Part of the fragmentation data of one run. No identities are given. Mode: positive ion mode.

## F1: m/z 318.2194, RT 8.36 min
mass/charge, Int.
81.0704, 13
95.0886, 27
109.0999, 15
316.1978, 100

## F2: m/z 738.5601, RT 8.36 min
mass/charge, Int.
83.0870, 4
109.1020, 4
245.1797, 4
263.2386, 5
315.2325, 100
333.2376, 11
333.2538, 9
459.2839, 4
459.3110, 32
459.3424, 11
685.4782, 4
703.5008, 7

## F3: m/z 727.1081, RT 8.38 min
mass/charge, Int.
126.0903, 4
245.2207, 6
263.2309, 10
280.2637, 11
302.2468, 68
307.2233, 11
308.2194, 11
335.1868, 9
336.1772, 18
337.1901, 100
447.8428, 39
447.8737, 8
448.3155, 8
448.3517, 16
587.4790, 14
587.4894, 6
691.5250, 10

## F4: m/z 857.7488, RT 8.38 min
mass/charge, Int.
299.2357, 82
299.7385, 13
337.1931, 6
438.8620, 100
439.3660, 45
578.4875, 52
578.9866, 31
718.1042, 4
718.6173, 7
821.5095, 7

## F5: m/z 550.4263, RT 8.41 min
mass/charge, Int.
349.3048, 6
349.3188, 9
367.3162, 15
385.3340, 5
423.3501, 48
441.3417, 8
441.3627, 24
497.3763, 11
515.3960, 100

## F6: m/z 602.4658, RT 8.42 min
mass/charge, Int.
98.9821, 3
295.2216, 16
300.2867, 61
302.2437, 4
540.4254, 16
567.4970, 5
602.4730, 100

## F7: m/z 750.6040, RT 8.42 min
mass/charge, Int.
67.0579, 6
95.0877, 4
121.1003, 7
203.1714, 11
219.1731, 7
280.2544, 7
361.2903, 11
361.3118, 7
379.3214, 19
435.3307, 17
453.3545, 100
453.3841, 6
470.3211, 5
470.3420, 10
471.2629, 19
471.3005, 6
471.3181, 6
471.3380, 31
471.3672, 13
679.5888, 16
697.5753, 35

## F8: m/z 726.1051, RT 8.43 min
mass/charge, Int.
147.0811, 13
177.1212, 14
231.1671, 17
245.1782, 13
302.2428, 35
302.2609, 14
307.2208, 97
307.2973, 19
307.7168, 21
307.7287, 43
383.2926, 21
391.3510, 21
405.2204, 16
428.3353, 17
428.3572, 84
429.3312, 39
429.3707, 17
446.8469, 100
447.1481, 40
447.2840, 17
447.3437, 17
586.4727, 26
655.4827, 14
691.4188, 14
691.4968, 29
691.5246, 21
709.5263, 14
709.5489, 14

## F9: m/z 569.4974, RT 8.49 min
mass/charge, Int.
290.2466, 22
302.2454, 100

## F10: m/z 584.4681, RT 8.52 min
mass/charge, Int.
45.0391, 6
89.0602, 37
93.0732, 5
133.0856, 38
177.1102, 11
195.1254, 3
302.2468, 13
303.2550, 29
304.2339, 3
304.2577, 23
305.1856, 3
305.2516, 8
327.2039, 9
343.1524, 3
371.2269, 72
549.4407, 4
567.4526, 6
584.4666, 100

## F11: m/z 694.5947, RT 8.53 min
mass/charge, Int.
85.0659, 6
97.0995, 6
119.0502, 5
119.0853, 12
136.0770, 18
143.1454, 5
245.2201, 13
263.2328, 16
280.2599, 11
299.2387, 6
302.2605, 17
307.2668, 6
397.3337, 100
397.3877, 9
413.3662, 4
414.1995, 4
414.2555, 7
415.2162, 15
415.2709, 17
415.3586, 94
415.3821, 16
423.3387, 4
659.4368, 22
676.4722, 11
677.4413, 11
677.4708, 6

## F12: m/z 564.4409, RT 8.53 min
mass/charge, Int.
95.0860, 6
109.1002, 4
263.2328, 4
363.3223, 10
381.3315, 9
437.3557, 14
455.3638, 14
511.3962, 13
511.4164, 6
529.4078, 100

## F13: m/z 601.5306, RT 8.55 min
mass/charge, Int.
81.0712, 4
179.1441, 7
221.1551, 7
245.2284, 4
280.2728, 8
287.2293, 5
305.2442, 100
322.2749, 63
413.3388, 4
565.4789, 8
583.4249, 15

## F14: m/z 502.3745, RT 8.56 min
mass/charge, Int.
109.1017, 11
122.0947, 6
165.1009, 7
203.1817, 4
223.2097, 9
247.2064, 7
291.2305, 10
313.2722, 71
439.3487, 12
485.3412, 10
502.3815, 100

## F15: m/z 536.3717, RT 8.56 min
mass/charge, Int.
60.0850, 5
81.0716, 5
86.0986, 4
104.1095, 13
135.1164, 6
147.0661, 9
184.0736, 100
221.0835, 5
247.2433, 11
257.1331, 4
265.2520, 23
281.0539, 30
283.2665, 12
326.9619, 9
339.2873, 19
357.2982, 5
503.0902, 8
518.3555, 9

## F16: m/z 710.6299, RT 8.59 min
mass/charge, Int.
280.2664, 6
395.3550, 15
413.3285, 6
413.3622, 100
665.6769, 6
693.5141, 10

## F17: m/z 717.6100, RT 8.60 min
mass/charge, Int.
105.0722, 7
145.1019, 4
201.1615, 6
261.2202, 5
355.3079, 5
367.2922, 7
382.3110, 13
384.3321, 39
399.3359, 26
401.3547, 62
413.3758, 4
417.3455, 12
437.3037, 5
630.4162, 5
646.4812, 9
663.5795, 85
663.6075, 24
665.5835, 20
665.6166, 6
681.5448, 8
681.5963, 100
683.6070, 6
699.5359, 8
699.5790, 19
699.6160, 25
700.5242, 6
701.6118, 5
717.6094, 58

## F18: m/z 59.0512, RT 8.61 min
mass/charge, Int.
41.0405, 7
42.0115, 4
42.0171, 11
43.0202, 100
44.0272, 7
53.0045, 7
54.0046, 10
59.0496, 5

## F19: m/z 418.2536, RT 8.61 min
mass/charge, Int.
46.0668, 39
46.0701, 6
55.0557, 9
95.0841, 12
101.0571, 4
111.0431, 22
121.0265, 9
129.0532, 52
147.0732, 5
183.0961, 28
183.1026, 6
201.1129, 85
383.3529, 49
401.1996, 25
401.2219, 100

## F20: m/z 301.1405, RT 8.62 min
mass/charge, Int.
43.0581, 31
67.0564, 39
69.0734, 40
95.0886, 15
247.2356, 100

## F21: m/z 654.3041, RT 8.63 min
mass/charge, Int.
105.0719, 2
107.0499, 9
121.0591, 7
121.0684, 2
133.0650, 16
135.0800, 4
145.0641, 10
163.0764, 37
177.0915, 10
189.0947, 8
261.2127, 2
307.1346, 11
351.1660, 8
654.3071, 100

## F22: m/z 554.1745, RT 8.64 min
mass/charge, Int.
73.0485, 11
207.0322, 20
223.0641, 39
267.0005, 39
281.0523, 38
297.0837, 7
355.0718, 100
371.1016, 68

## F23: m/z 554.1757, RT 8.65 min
mass/charge, Int.
73.0484, 11
207.0332, 26
223.0646, 39
265.0223, 5
266.9986, 46
281.0511, 44
297.0821, 5
341.0157, 8
355.0710, 100
371.1020, 62

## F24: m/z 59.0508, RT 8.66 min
mass/charge, Int.
41.0397, 6
42.0138, 17
43.0206, 100
44.0321, 8
59.0514, 5

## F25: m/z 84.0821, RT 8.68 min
mass/charge, Int.
41.0417, 30
42.0365, 100
43.0570, 10

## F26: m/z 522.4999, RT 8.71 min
mass/charge, Int.
88.0773, 6
102.0908, 8
256.2633, 100
257.2654, 96
394.8710, 12
395.3777, 6
404.3872, 4

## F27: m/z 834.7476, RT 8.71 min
mass/charge, Int.
177.0528, 18
256.2625, 10
324.2410, 15
561.3802, 40
579.3707, 5
579.4915, 100
597.4976, 8
834.7446, 4

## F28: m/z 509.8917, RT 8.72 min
mass/charge, Int.
86.0948, 9
107.0489, 35
121.0652, 11
133.0619, 9
133.0715, 6
145.0619, 5
163.0773, 26
254.2492, 12
256.2655, 100
257.2692, 12

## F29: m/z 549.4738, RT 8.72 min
mass/charge, Int.
81.0772, 7
83.0921, 6
147.0431, 5
256.2621, 58
277.2560, 27
294.2213, 100
439.3749, 19

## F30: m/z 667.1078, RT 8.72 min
mass/charge, Int.
158.0083, 16
172.0259, 7
175.1523, 7
184.0242, 16
256.2652, 82
257.2681, 11
311.1826, 12
411.8494, 67
412.2961, 13
412.3420, 48
412.3678, 7
420.8579, 20
429.0864, 7
539.4803, 94
567.4120, 12
567.4448, 100
568.4326, 24
568.4713, 12
649.6896, 17

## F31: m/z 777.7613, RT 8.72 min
mass/charge, Int.
256.2614, 75
394.8755, 35
395.3717, 7
403.8867, 5
522.4927, 100
522.5145, 24
523.0034, 59

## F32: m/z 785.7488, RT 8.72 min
mass/charge, Int.
275.2351, 42
275.7394, 6
284.2344, 5
394.8654, 12
394.8787, 11
395.3715, 18
402.8641, 100
403.3660, 39
404.3745, 21
522.5059, 9
523.0037, 8
530.3283, 7
530.4896, 91
530.9953, 29
767.5565, 8
768.5762, 13

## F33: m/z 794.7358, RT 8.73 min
mass/charge, Int.
256.2657, 30
257.2623, 4
278.2435, 34
410.8600, 7
411.3529, 10
411.8513, 29
412.3567, 6
420.8683, 7
538.9922, 6
539.2896, 5
539.4795, 100
539.9764, 29
567.4429, 29

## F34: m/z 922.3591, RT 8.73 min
mass/charge, Int.
256.2613, 22
256.2753, 8
257.2919, 4
324.2483, 6
410.8562, 5
411.3426, 14
411.8498, 29
412.3362, 7
420.8521, 14
490.3568, 8
538.4568, 4
538.4896, 4
538.9813, 4
539.4780, 100
539.9782, 45
567.4341, 25
567.4477, 16
579.4926, 21
667.0950, 11
667.1088, 7
667.4064, 5
822.6898, 8
851.6535, 10
904.5941, 5

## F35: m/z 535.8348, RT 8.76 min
mass/charge, Int.
102.0954, 7
147.0619, 17
184.0744, 7
256.2655, 53
256.2946, 23
264.2527, 6
280.2536, 12
280.2701, 12
281.0491, 100
282.2820, 44
503.1051, 32

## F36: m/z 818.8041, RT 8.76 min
mass/charge, Int.
247.2460, 4
256.2627, 30
265.2500, 7
282.2785, 100
537.5337, 14
537.5632, 5
563.5376, 6

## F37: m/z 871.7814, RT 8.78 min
mass/charge, Int.
247.2535, 10
265.2530, 10
282.2817, 78
308.7388, 16
309.1451, 10
309.2383, 100
309.7400, 16
336.1931, 15
339.2141, 10
352.2458, 10
427.3615, 5
435.4124, 8
449.3737, 16
449.8749, 97
450.3748, 36
450.8708, 7
563.5392, 13
572.4119, 20
572.4341, 10
572.4597, 6
590.0074, 13
590.4344, 40
590.4730, 11
590.5095, 36
591.0169, 30
591.5164, 10
617.4368, 5
617.4648, 5

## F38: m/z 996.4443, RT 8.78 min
mass/charge, Int.
293.2561, 6
309.2332, 13
433.8951, 23
434.3870, 5
434.4038, 5
442.9056, 9
574.5345, 100
575.0312, 31
575.0500, 8
715.1610, 4
715.4254, 4

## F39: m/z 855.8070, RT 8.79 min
mass/charge, Int.
293.2579, 14
293.7677, 5
433.8992, 39
434.3953, 18
443.4032, 6
574.5297, 100
575.0353, 47

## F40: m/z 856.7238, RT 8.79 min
mass/charge, Int.
111.1133, 4
135.1112, 7
293.2625, 14
293.7599, 9
294.2678, 4
359.3665, 24
377.3659, 16
377.3849, 11
395.3592, 7
395.3847, 85
413.4008, 87
433.9001, 48
434.4004, 54
434.8986, 41
442.9026, 7
574.5286, 31
574.5535, 8
575.0344, 94
575.0702, 8
575.4507, 33
575.4933, 6
575.5348, 100
576.0119, 14
576.0492, 8

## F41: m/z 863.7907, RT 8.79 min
mass/charge, Int.
283.2849, 5
293.2580, 11
293.7749, 12
301.2524, 65
301.7539, 20
434.3997, 19
434.8979, 6
441.8922, 100
442.3885, 20
443.9154, 6
575.0433, 17
575.5429, 23
582.5165, 85
583.0225, 55

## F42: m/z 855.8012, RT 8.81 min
mass/charge, Int.
282.2793, 5
283.2816, 8
284.2888, 4
293.2608, 10
395.3821, 4
433.8974, 41
434.3986, 16
442.9061, 6
574.5330, 100
575.0332, 32

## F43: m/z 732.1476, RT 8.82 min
mass/charge, Int.
83.0873, 5
163.1468, 9
186.0378, 9
238.2138, 8
282.2833, 47
293.2332, 6
304.2612, 100
309.2298, 21
309.7345, 36
338.1955, 35
338.2150, 9
339.2035, 52
433.3070, 14
450.3724, 18
450.8758, 93
451.3116, 22
451.3704, 51
591.5040, 21
592.0099, 31
619.4573, 51
679.5796, 9
715.3794, 18

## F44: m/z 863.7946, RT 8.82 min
mass/charge, Int.
128.1073, 5
247.2456, 15
265.2539, 15
282.2802, 63
301.2510, 100
301.7531, 19
441.8877, 95
441.9248, 4
442.3896, 37
582.4153, 10
582.5219, 68
583.0048, 5
583.0336, 20

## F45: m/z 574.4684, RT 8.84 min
mass/charge, Int.
175.1451, 20
252.2657, 8
264.2707, 37
282.2738, 40
293.2551, 56
293.2658, 52
293.7641, 17
302.2775, 9
304.2391, 4
304.2564, 13
305.2611, 18
433.8940, 37
433.9146, 40
434.4232, 16
538.4357, 56
556.4185, 18
556.4395, 33
556.4635, 45
574.4612, 100

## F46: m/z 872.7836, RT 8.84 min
mass/charge, Int.
184.0274, 5
282.2794, 39
283.2822, 5
309.2383, 10
309.7373, 11
338.1993, 21
339.2066, 49
449.8718, 6
450.3769, 13
450.8728, 99
451.3729, 33
590.5005, 5
591.0097, 11
591.5060, 100
592.0104, 44
619.4691, 26
732.1443, 8
732.6390, 10

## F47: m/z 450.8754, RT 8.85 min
mass/charge, Int.
72.0448, 15
95.0897, 16
107.0511, 4
108.0538, 6
109.0677, 6
109.1024, 4
112.0790, 19
133.0627, 10
134.0660, 5
142.9887, 5
147.0816, 16
148.0837, 10
153.1263, 7
155.9929, 5
181.0561, 8
181.0843, 4
182.0829, 5
184.0002, 4
184.0263, 47
335.1955, 11
337.1922, 11
338.1954, 26
339.2037, 100
339.2280, 22
340.2023, 11
350.2454, 11
350.2568, 22

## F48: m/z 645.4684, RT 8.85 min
mass/charge, Int.
82.9464, 3
95.0881, 5
135.1172, 2
220.1221, 14
222.1562, 9
267.1725, 3
290.2249, 11
304.2625, 5
345.0967, 9
346.1654, 9
346.1844, 3
364.1882, 36
364.2050, 32
461.3345, 10
592.5049, 11
609.4834, 8
609.5140, 31
609.5580, 16
627.4197, 12
645.4652, 100

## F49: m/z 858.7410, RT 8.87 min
mass/charge, Int.
97.1015, 7
361.3842, 12
379.3949, 62
397.3997, 16
415.4151, 100
577.4667, 31

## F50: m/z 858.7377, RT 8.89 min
mass/charge, Int.
97.1018, 6
111.1169, 4
361.3816, 17
379.3945, 81
397.4036, 20
415.4146, 100
577.4654, 30

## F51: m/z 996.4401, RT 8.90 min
mass/charge, Int.
409.3015, 6
433.9008, 30
434.3979, 7
574.5288, 100
575.0346, 37
575.0634, 4
715.1748, 6
715.3788, 6
715.4543, 6
961.6769, 11
979.6094, 7
979.6569, 9

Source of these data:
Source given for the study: unidentified soil organisms
Mass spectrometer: TripleTOF 5600
Study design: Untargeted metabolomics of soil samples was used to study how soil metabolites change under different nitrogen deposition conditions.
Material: soil
Method: positive mode, TripleTOF 5600
Project: Nitrogen deposition soil samples
Tags: untargeted soil metabolomics
MassIVE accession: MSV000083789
